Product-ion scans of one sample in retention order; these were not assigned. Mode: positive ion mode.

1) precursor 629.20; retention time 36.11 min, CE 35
#m/z | intensity
191.18 | 15
207.15 | 27
208.18 | 9
223.03 | 45
224.00 | 28
267.07 | 21
268.19 | 21
341.04 | 9
355.05 | 47
355.96 | 39
370.42 | 12
371.07 | 88
372.06 | 100
430.17 | 10
437.98 | 9
442.90 | 9
444.98 | 43
446.03 | 45
543.11 | 22
548.84 | 11
576.77 | 10
583.22 | 36
592.75 | 25
593.77 | 30
605.28 | 17
610.06 | 37
611.17 | 54
614.10 | 28

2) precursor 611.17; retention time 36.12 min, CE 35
#m/z | intensity
174.27 | 2
195.18 | 14
196.20 | 7
224.18 | 2
236.16 | 6
237.20 | 3
337.30 | 3
365.24 | 5
366.24 | 9
368.22 | 4
369.19 | 10
381.27 | 2
397.26 | 48
398.22 | 100
399.23 | 15
436.20 | 8
437.28 | 13
438.25 | 2
448.23 | 41
449.26 | 95
450.27 | 19
578.27 | 30
579.26 | 8
592.42 | 4
593.39 | 7

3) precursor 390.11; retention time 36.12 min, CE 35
#m/z | intensity
137.08 | 14
164.31 | 9
165.09 | 8
266.12 | 16
276.47 | 8
297.93 | 28
308.06 | 100
316.30 | 10
321.99 | 32
330.14 | 28
334.07 | 9
343.46 | 10
344.19 | 35
346.33 | 9
347.27 | 10
348.75 | 22
349.40 | 15
354.17 | 11
360.50 | 18
361.37 | 15
368.69 | 11
371.71 | 27
372.41 | 96
374.51 | 19
375.27 | 21
375.97 | 37
377.64 | 12
380.88 | 27

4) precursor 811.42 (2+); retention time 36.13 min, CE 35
#m/z | intensity
308.25 | 3
665.82 | 6
666.52 | 7
680.11 | 55
680.88 | 8
722.59 | 18
723.65 | 5
727.66 | 5
736.59 | 100
737.46 | 19
788.12 | 18
789.05 | 4
792.79 | 4
793.64 | 7
794.52 | 2
801.62 | 6
802.57 | 2
994.49 | 4
1065.37 | 6
1066.47 | 5
1164.53 | 13
1165.50 | 11
1166.59 | 4
1221.51 | 6
1222.51 | 5

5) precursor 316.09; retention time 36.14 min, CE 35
#m/z | intensity
106.05 | 5
120.13 | 5
150.02 | 6
160.21 | 6
177.30 | 5
188.30 | 11
205.20 | 7
208.26 | 7
227.12 | 13
238.83 | 11
244.50 | 10
257.23 | 8
261.10 | 100
265.19 | 9
269.92 | 12
271.99 | 7
273.03 | 47
274.96 | 7
279.24 | 32
283.19 | 9
287.82 | 31
293.11 | 14
296.06 | 6
297.46 | 41
298.28 | 27
300.28 | 16
301.21 | 5
308.03 | 20

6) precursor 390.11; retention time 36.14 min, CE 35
#m/z | intensity
205.65 | 5
224.09 | 5
253.67 | 5
282.22 | 8
297.06 | 14
297.94 | 32
308.01 | 100
318.23 | 6
318.85 | 6
322.00 | 30
328.16 | 7
332.90 | 11
335.05 | 8
342.80 | 8
344.21 | 9
346.10 | 7
347.22 | 5
348.58 | 12
349.52 | 8
354.22 | 8
358.50 | 8
362.08 | 21
371.22 | 36
372.22 | 79
373.25 | 6
375.18 | 25
375.95 | 7
382.63 | 5

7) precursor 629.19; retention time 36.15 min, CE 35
#m/z | intensity
207.03 | 15
223.05 | 26
224.07 | 14
250.88 | 9
267.16 | 19
355.03 | 38
356.12 | 48
370.93 | 100
371.97 | 80
429.95 | 18
444.82 | 17
445.94 | 28
479.48 | 8
542.98 | 11
548.82 | 8
549.46 | 7
558.76 | 8
573.96 | 11
579.39 | 15
582.83 | 9
592.14 | 18
593.14 | 7
593.84 | 31
605.21 | 11
606.13 | 9
610.21 | 22
611.25 | 15
612.76 | 7

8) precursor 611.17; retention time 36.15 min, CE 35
#m/z | intensity
174.09 | 2
175.22 | 2
195.08 | 11
196.15 | 6
225.13 | 2
236.23 | 6
237.23 | 5
337.16 | 2
349.24 | 3
365.20 | 7
366.23 | 10
367.22 | 5
368.26 | 7
369.16 | 8
397.24 | 43
398.28 | 92
399.27 | 14
435.24 | 4
436.31 | 10
437.19 | 10
438.26 | 2
448.17 | 38
449.22 | 100
450.31 | 15
578.22 | 37
579.34 | 11
592.28 | 5
593.24 | 7

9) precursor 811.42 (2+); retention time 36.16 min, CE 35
#m/z | intensity
308.33 | 4
538.24 | 4
666.13 | 21
667.04 | 5
679.86 | 48
680.57 | 44
681.44 | 6
722.42 | 15
723.08 | 14
727.77 | 7
728.60 | 4
736.29 | 88
737.05 | 100
737.88 | 8
787.94 | 16
788.55 | 19
793.17 | 9
793.88 | 5
801.99 | 12
994.52 | 6
995.48 | 3
1065.46 | 13
1066.48 | 9
1164.55 | 28
1165.56 | 18
1166.60 | 6
1221.61 | 9
1222.59 | 5

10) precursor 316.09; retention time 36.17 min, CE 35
#m/z | intensity
133.08 | 8
151.15 | 13
177.39 | 10
189.25 | 13
200.89 | 8
227.14 | 21
249.92 | 17
255.39 | 10
257.32 | 9
261.03 | 100
270.07 | 10
272.14 | 25
273.10 | 38
274.24 | 15
278.92 | 19
283.22 | 20
287.37 | 21
288.21 | 29
293.03 | 7
293.96 | 53
294.98 | 9
295.90 | 19
297.37 | 60
298.35 | 29
300.32 | 31
301.22 | 18
307.22 | 23
308.53 | 15

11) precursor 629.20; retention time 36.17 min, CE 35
#m/z | intensity
207.07 | 10
223.16 | 45
224.19 | 17
240.38 | 16
267.21 | 21
268.02 | 8
354.97 | 54
356.21 | 34
370.87 | 100
371.91 | 78
430.07 | 10
439.83 | 7
444.87 | 26
446.04 | 46
482.60 | 9
533.08 | 8
535.85 | 8
548.81 | 20
558.44 | 12
573.50 | 17
576.56 | 7
579.04 | 8
579.73 | 8
592.40 | 24
593.63 | 35
610.00 | 17
611.13 | 52
613.88 | 14

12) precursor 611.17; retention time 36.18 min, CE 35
#m/z | intensity
195.03 | 13
196.17 | 8
236.14 | 6
237.18 | 5
365.31 | 9
366.30 | 11
367.38 | 3
368.18 | 5
369.17 | 10
370.19 | 2
397.24 | 45
398.27 | 100
399.27 | 12
435.30 | 4
436.17 | 8
437.15 | 14
448.16 | 40
449.19 | 95
450.28 | 14
578.23 | 35
579.27 | 11
592.27 | 7
593.28 | 8

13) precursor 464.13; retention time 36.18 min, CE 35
#m/z | intensity
164.99 | 14
193.15 | 53
195.19 | 96
207.11 | 19
208.13 | 12
209.10 | 32
210.40 | 14
211.07 | 10
212.00 | 10
266.37 | 15
295.27 | 14
340.03 | 11
354.90 | 13
370.16 | 17
378.75 | 20
401.24 | 11
418.06 | 44
422.94 | 85
432.47 | 10
436.81 | 12
440.29 | 19
445.41 | 34
446.20 | 100
447.33 | 10
448.95 | 53
450.13 | 25
454.82 | 30
458.02 | 20

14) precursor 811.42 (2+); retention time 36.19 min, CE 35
#m/z | intensity
308.14 | 2
456.26 | 2
665.83 | 8
666.71 | 7
680.06 | 47
681.05 | 9
722.63 | 12
727.78 | 4
728.58 | 3
736.61 | 100
737.45 | 16
787.84 | 11
788.48 | 8
789.14 | 4
793.09 | 7
794.05 | 4
801.69 | 6
994.50 | 4
995.48 | 3
1065.42 | 7
1066.48 | 5
1164.54 | 15
1165.49 | 9
1166.50 | 3
1221.59 | 6
1222.58 | 5

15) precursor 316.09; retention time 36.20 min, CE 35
#m/z | intensity
123.97 | 15
168.16 | 15
208.06 | 22
218.41 | 14
243.36 | 24
255.08 | 13
256.06 | 15
259.16 | 21
260.99 | 97
269.36 | 12
272.68 | 100
274.10 | 19
274.95 | 15
279.48 | 33
280.60 | 11
283.30 | 30
287.71 | 27
288.86 | 21
290.88 | 18
292.58 | 32
295.39 | 55
296.06 | 11
297.26 | 83
298.19 | 33
300.22 | 29
302.58 | 17
307.22 | 12
307.97 | 19

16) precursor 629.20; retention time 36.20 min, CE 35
#m/z | intensity
207.12 | 18
208.15 | 23
222.94 | 38
224.07 | 19
267.06 | 16
268.05 | 9
297.13 | 10
355.01 | 37
356.09 | 50
370.17 | 10
370.96 | 94
371.93 | 100
415.40 | 9
430.14 | 17
445.00 | 34
445.94 | 27
519.63 | 9
543.23 | 8
573.67 | 21
582.98 | 8
585.33 | 12
592.78 | 18
593.69 | 70
605.61 | 17
610.14 | 39
611.16 | 29
614.12 | 28
614.98 | 10

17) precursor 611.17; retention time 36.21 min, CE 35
#m/z | intensity
195.08 | 16
196.12 | 8
225.17 | 2
236.14 | 4
237.11 | 4
365.23 | 6
366.21 | 13
367.14 | 4
368.14 | 5
369.18 | 9
381.23 | 2
397.22 | 43
398.21 | 100
399.21 | 14
436.22 | 6
437.27 | 12
448.25 | 44
449.23 | 98
450.23 | 16
578.23 | 35
579.28 | 9
592.29 | 3
593.25 | 5

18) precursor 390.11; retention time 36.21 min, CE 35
#m/z | intensity
199.98 | 8
252.78 | 5
265.92 | 8
274.08 | 5
290.11 | 7
297.21 | 6
297.92 | 6
308.01 | 100
320.26 | 7
322.03 | 15
330.57 | 22
334.10 | 9
335.08 | 14
342.92 | 7
344.01 | 11
348.34 | 17
349.11 | 6
354.23 | 5
358.37 | 7
361.78 | 22
366.75 | 9
371.43 | 22
372.29 | 60
374.21 | 5
375.13 | 28
375.80 | 10
380.71 | 28
381.76 | 16

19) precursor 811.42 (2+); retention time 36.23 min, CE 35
#m/z | intensity
308.26 | 3
665.79 | 7
666.52 | 9
679.82 | 32
680.59 | 31
681.54 | 3
722.65 | 13
727.79 | 4
728.62 | 2
736.53 | 100
737.51 | 20
787.90 | 9
788.58 | 14
789.47 | 2
793.21 | 9
794.08 | 6
801.75 | 7
994.47 | 4
995.44 | 2
1065.46 | 6
1066.48 | 5
1164.51 | 19
1165.55 | 11
1166.55 | 4
1221.59 | 7
1222.67 | 4
1358.59 | 2

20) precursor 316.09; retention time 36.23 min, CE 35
#m/z | intensity
119.19 | 10
131.12 | 7
133.01 | 18
151.10 | 18
159.14 | 16
165.50 | 9
174.25 | 10
175.59 | 15
177.30 | 12
188.59 | 15
205.34 | 16
207.19 | 10
241.05 | 8
256.24 | 12
260.50 | 10
261.11 | 100
262.12 | 12
272.97 | 82
274.34 | 13
287.85 | 27
292.92 | 8
294.11 | 9
295.92 | 10
297.35 | 31
298.32 | 62
301.41 | 16
308.53 | 21
316.47 | 14

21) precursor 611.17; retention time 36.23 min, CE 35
#m/z | intensity
195.10 | 12
196.16 | 6
224.18 | 2
236.22 | 7
237.23 | 5
338.15 | 2
365.25 | 6
366.22 | 11
368.19 | 6
369.22 | 11
397.26 | 43
398.26 | 100
399.31 | 11
435.22 | 2
436.23 | 6
437.16 | 12
438.18 | 3
448.23 | 40
449.22 | 94
450.27 | 18
578.25 | 35
579.28 | 6
592.26 | 3
593.19 | 6

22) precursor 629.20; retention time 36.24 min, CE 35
#m/z | intensity
207.20 | 12
208.14 | 15
223.07 | 38
223.98 | 13
241.26 | 12
267.13 | 31
268.07 | 19
355.08 | 44
356.11 | 48
370.88 | 56
371.99 | 100
388.92 | 10
415.29 | 10
444.90 | 40
445.89 | 42
543.12 | 9
549.09 | 16
573.90 | 12
582.96 | 34
583.72 | 9
593.03 | 21
593.77 | 46
605.54 | 15
606.58 | 19
610.58 | 47
611.26 | 25
614.03 | 10
619.46 | 10

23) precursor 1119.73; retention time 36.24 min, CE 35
#m/z | intensity
332.74 | 20
485.02 | 7
573.33 | 10
665.46 | 35
666.33 | 29
744.12 | 51
860.50 | 33
866.37 | 28
990.96 | 21
1016.18 | 44
1029.97 | 17
1050.88 | 27
1059.03 | 82
1061.84 | 37
1063.60 | 39
1072.91 | 38
1075.54 | 21
1083.06 | 55
1096.38 | 100
1119.41 | 12

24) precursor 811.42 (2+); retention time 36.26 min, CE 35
#m/z | intensity
308.24 | 4
439.33 | 3
456.24 | 4
666.08 | 18
671.44 | 4
679.82 | 50
680.50 | 50
681.50 | 4
722.66 | 22
723.56 | 5
727.69 | 7
736.31 | 96
737.01 | 100
737.90 | 8
788.14 | 29
789.13 | 5
792.93 | 5
793.64 | 12
801.80 | 10
994.34 | 6
995.39 | 3
1065.55 | 13
1066.52 | 7
1164.57 | 27
1165.64 | 16
1166.70 | 4
1221.48 | 11
1222.52 | 7

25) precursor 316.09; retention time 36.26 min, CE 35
#m/z | intensity
108.44 | 10
131.20 | 18
147.22 | 10
162.01 | 11
163.09 | 9
177.08 | 17
219.07 | 9
231.04 | 9
231.88 | 14
251.19 | 15
253.52 | 17
255.27 | 17
261.03 | 100
270.21 | 11
272.11 | 22
273.07 | 41
278.27 | 8
279.15 | 33
280.81 | 13
285.97 | 12
287.31 | 11
288.72 | 11
295.17 | 11
297.32 | 89
298.12 | 28
298.90 | 14
300.16 | 30
301.58 | 19

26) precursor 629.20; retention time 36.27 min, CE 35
#m/z | intensity
207.08 | 17
208.18 | 13
223.08 | 27
224.12 | 11
267.15 | 24
268.14 | 9
355.04 | 42
356.08 | 60
370.96 | 100
371.97 | 68
429.12 | 10
445.17 | 21
446.05 | 29
501.75 | 9
543.85 | 9
544.98 | 8
573.34 | 10
579.83 | 8
582.92 | 13
585.58 | 9
592.65 | 22
593.56 | 45
599.39 | 11
600.16 | 9
605.29 | 17
610.45 | 34
611.15 | 30
618.72 | 8

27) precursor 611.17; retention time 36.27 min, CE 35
#m/z | intensity
175.18 | 2
195.09 | 15
196.15 | 5
224.23 | 2
236.12 | 5
237.11 | 3
365.31 | 6
366.24 | 11
367.19 | 2
368.20 | 8
369.20 | 9
381.17 | 3
397.27 | 50
398.23 | 97
399.29 | 12
414.31 | 2
435.08 | 4
436.24 | 7
437.14 | 12
448.17 | 39
449.18 | 100
450.24 | 15
561.36 | 3
577.66 | 4
578.29 | 33
579.45 | 7
592.29 | 4
593.25 | 3

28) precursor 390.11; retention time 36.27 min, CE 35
#m/z | intensity
149.09 | 9
150.96 | 8
165.25 | 9
266.22 | 9
268.51 | 9
271.18 | 10
283.55 | 19
284.30 | 10
297.01 | 18
298.06 | 53
308.02 | 92
322.04 | 27
333.10 | 18
334.16 | 12
334.88 | 20
343.28 | 15
344.21 | 32
348.96 | 12
353.25 | 10
357.29 | 8
361.02 | 9
366.80 | 33
369.17 | 10
371.32 | 69
372.27 | 100
375.32 | 16
380.99 | 13
386.90 | 9

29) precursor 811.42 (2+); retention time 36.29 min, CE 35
#m/z | intensity
308.34 | 5
456.35 | 4
555.29 | 3
666.05 | 26
667.03 | 6
679.81 | 38
680.52 | 46
681.41 | 5
722.57 | 18
723.53 | 5
727.68 | 6
736.30 | 91
737.00 | 100
737.90 | 8
788.12 | 27
789.00 | 8
793.63 | 14
801.76 | 12
994.45 | 6
995.52 | 4
1065.57 | 10
1066.51 | 6
1164.55 | 23
1165.49 | 20
1166.53 | 5
1221.57 | 11
1222.58 | 10
1223.63 | 3

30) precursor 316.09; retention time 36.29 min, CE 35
#m/z | intensity
163.39 | 7
164.04 | 15
172.27 | 13
177.14 | 23
184.17 | 9
206.69 | 11
211.08 | 7
225.17 | 7
242.88 | 13
249.18 | 21
260.84 | 74
269.22 | 10
270.24 | 13
273.02 | 21
274.11 | 28
274.93 | 28
279.18 | 14
281.20 | 12
284.97 | 9
287.66 | 24
288.59 | 9
293.01 | 11
293.98 | 22
297.31 | 100
298.29 | 31
300.24 | 31
308.30 | 22
309.14 | 17

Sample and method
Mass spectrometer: LTQ-FT (Thermo Fisher Scientific)
Sample: a blank or control run
Data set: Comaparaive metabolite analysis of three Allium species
